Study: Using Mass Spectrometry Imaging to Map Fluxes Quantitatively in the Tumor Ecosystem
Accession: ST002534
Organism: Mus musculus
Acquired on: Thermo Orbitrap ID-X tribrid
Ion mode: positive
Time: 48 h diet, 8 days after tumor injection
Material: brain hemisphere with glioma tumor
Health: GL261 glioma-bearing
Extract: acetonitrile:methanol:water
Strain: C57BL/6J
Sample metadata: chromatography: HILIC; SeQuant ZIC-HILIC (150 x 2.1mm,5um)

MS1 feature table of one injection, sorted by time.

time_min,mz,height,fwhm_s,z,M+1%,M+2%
10.66,427.378,2.1e3,49,-,-,-
10.66,592.824,2.1e3,18,-,-,-
10.69,123.964,1.0e4,35,-,-,-
10.69,114.091,8.7e3,14,-,-,-
10.69,103.075,5.7e3,14,-,-,-
10.69,111.055,4.7e3,16,-,-,-
10.69,239.149,2.9e3,63,-,-,-
10.69,96.081,2.8e3,47,-,-,-
10.69,193.133,2.8e3,98,-,-,-
10.69,149.023,2.5e3,67,-,-,-
10.69,184.181,2.1e3,31,-,-,-
10.72,139.123,1.2e4,29,-,-,-
10.72,132.102,5.2e3,10,-,-,-
10.72,132.056,3.1e3,71,-,-,-
10.75,102.128,4.6e4,122,-,-,-
10.75,130.159,1.7e4,173,-,-,-
10.75,199.180,5.1e3,37,-,-,-
10.75,151.061,4.8e3,78,-,-,-
10.75,770.810,4.0e3,26,-,-,-
10.75,157.028,3.9e3,22,-,-,-
10.75,110.060,3.2e3,57,-,-,-
10.75,78.009,2.7e3,37,-,-,-
10.75,141.051,2.7e3,92,-,-,-
10.75,126.066,2.6e3,12,-,-,-
10.75,269.107,2.0e3,39,-,-,-
10.79,90.091,4.5e4,8,-,-,-
10.79,127.073,3.3e4,128,-,-,-
10.79,115.087,1.1e4,22,-,-,-
10.79,104.037,1.0e4,61,-,-,-
10.79,90.090,8.9e3,8,-,-,-
10.79,113.107,8.4e3,49,-,-,-
10.79,124.087,2.8e3,29,-,-,-
10.79,82.048,2.4e3,73,-,-,-
10.79,193.143,2.3e3,18,-,-,-
10.82,74.096,3.8e4,26,1,12,-
10.82,202.924,4.2e3,41,-,-,-
10.82,113.071,3.8e3,20,-,-,-
10.82,476.840,3.5e3,163,-,-,-
10.82,656.776,3.3e3,78,-,-,-
10.82,159.113,3.0e3,41,-,-,-
10.82,146.081,2.5e3,22,-,-,-
10.82,244.191,2.3e3,47,-,-,-
10.82,147.984,2.2e3,163,-,-,-
10.82,161.165,2.2e3,47,-,-,-
10.85,236.934,6.8e3,29,-,-,-
10.85,233.915,4.1e3,26,-,-,-
10.85,152.082,4.0e3,45,-,-,-
10.85,154.123,3.8e3,24,-,-,-
10.88,81.045,4.9e4,10,-,-,-
10.88,81.044,1.2e4,8,-,-,-
10.88,139.018,4.4e3,12,-,-,-
10.88,118.065,4.1e3,39,-,-,-
10.88,199.956,2.6e3,49,-,-,-
10.92,79.042,5.1e4,26,-,-,-
10.92,147.112,4.2e4,20,1,16,-
10.92,114.066,4.0e4,88,-,-,-
10.92,121.086,1.1e4,10,-,-,-
10.92,100.076,7.1e3,8,-,-,-
10.92,99.055,4.7e3,18,-,-,-
10.92,173.081,3.7e3,141,-,-,-
10.92,84.044,3.5e3,16,-,-,-
10.92,252.163,3.1e3,8,-,-,-
10.92,126.055,3.1e3,18,-,-,-
10.92,228.196,2.8e3,173,-,-,-
10.92,154.086,2.6e3,10,-,-,-
10.92,112.087,2.2e3,84,-,-,-
10.95,130.086,3.7e4,6,-,-,-
10.95,212.092,3.2e4,8,1,11,-
10.95,80.049,1.3e4,24,-,-,-
10.95,123.964,1.0e4,16,-,-,-
10.95,110.071,9.0e3,10,-,-,-
10.95,131.118,8.0e3,14,-,-,-
10.95,116.143,6.0e3,14,-,-,-
10.95,184.073,5.3e3,12,-,-,-
10.95,145.986,4.8e3,47,-,-,-
10.95,170.118,4.5e3,22,-,-,-
10.95,162.009,4.2e3,92,-,-,-
10.95,137.060,3.6e3,20,-,-,-
10.95,105.954,2.9e3,104,-,-,-
10.95,290.269,2.5e3,82,-,-,-
10.95,160.097,2.5e3,16,-,-,-
10.95,190.067,2.3e3,28,-,-,-
10.95,138.055,2.3e3,45,-,-,-
10.95,133.063,2.1e3,22,-,-,-
10.98,103.956,5.7e3,45,-,-,-
10.98,88.076,5.6e3,16,-,-,-
10.98,132.102,5.5e3,12,-,-,-
10.98,103.075,5.5e3,22,-,-,-
10.98,129.102,4.5e3,12,-,-,-
10.98,91.054,3.5e3,31,-,-,-
10.98,125.107,3.4e3,55,-,-,-
10.98,235.913,3.1e3,80,-,-,-
10.98,718.969,2.9e3,14,-,-,-
10.98,203.183,2.5e3,165,-,-,-
10.98,124.059,2.1e3,31,-,-,-
10.98,336.897,2.0e3,24,-,-,-
11.02,675.005,5.9e3,16,-,-,-
11.02,188.070,5.6e3,22,-,-,-
11.02,125.071,4.5e3,63,-,-,-
11.02,405.025,2.8e3,14,-,-,-
